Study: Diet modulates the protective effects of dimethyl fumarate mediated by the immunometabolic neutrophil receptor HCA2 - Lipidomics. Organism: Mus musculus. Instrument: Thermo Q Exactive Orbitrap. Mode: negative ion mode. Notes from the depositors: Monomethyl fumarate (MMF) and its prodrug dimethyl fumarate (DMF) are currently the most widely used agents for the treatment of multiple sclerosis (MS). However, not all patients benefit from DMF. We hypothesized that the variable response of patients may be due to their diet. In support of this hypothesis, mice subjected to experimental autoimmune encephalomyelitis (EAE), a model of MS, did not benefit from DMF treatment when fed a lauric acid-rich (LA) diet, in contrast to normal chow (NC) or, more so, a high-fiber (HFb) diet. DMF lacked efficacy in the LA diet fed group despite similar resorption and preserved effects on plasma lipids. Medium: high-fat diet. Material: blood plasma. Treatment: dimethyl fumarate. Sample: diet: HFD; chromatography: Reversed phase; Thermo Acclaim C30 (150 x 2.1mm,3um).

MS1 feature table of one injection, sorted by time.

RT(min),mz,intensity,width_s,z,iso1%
1.25,634.741,3.1e5,8,-,-
1.25,480.794,3.0e5,8,-,-
1.25,536.667,2.9e5,8,-,-
1.25,470.676,2.7e5,8,-,-
1.25,490.734,2.6e5,8,-,-
1.25,644.770,2.4e5,8,-,-
1.25,538.753,2.2e5,8,-,-
1.25,293.048,1.9e5,9,-,-
1.25,1434.772,1.5e5,13,-,-
1.25,532.800,1.4e5,10,-,-
1.25,1447.702,1.4e5,10,-,-
1.25,1535.753,1.3e5,10,-,-
1.25,484.653,1.2e5,8,-,-
1.29,828.368,7.7e5,8,-,-
1.29,576.565,7.0e5,8,-,-
1.29,460.648,6.2e5,8,-,-
1.29,458.651,5.9e5,8,-,-
1.29,395.096,5.8e5,11,-,-
1.29,594.537,5.0e5,8,-,-
1.29,444.674,5.0e5,8,-,-
1.29,516.609,4.9e5,8,-,-
1.29,518.606,4.8e5,8,-,-
1.29,1387.742,4.4e5,13,1,66
1.29,1343.717,4.2e5,13,1,68
1.29,462.645,4.0e5,8,-,-
1.29,442.677,3.9e5,8,-,-
1.29,268.800,3.7e5,8,-,-
1.29,520.604,3.7e5,8,-,-
1.29,590.542,3.6e5,8,-,-
1.29,478.708,3.5e5,8,-,-
1.29,476.621,3.0e5,8,-,-
1.29,270.797,2.8e5,8,-,-
1.29,586.594,2.7e5,8,-,-
1.29,580.559,2.7e5,8,-,-
1.29,266.803,2.6e5,8,-,-
1.29,1300.695,2.6e5,13,1,80
1.29,397.093,2.5e5,10,-,-
1.29,474.625,2.5e5,8,-,-
1.29,506.626,2.0e5,8,-,-
1.29,472.674,1.9e5,8,-,-
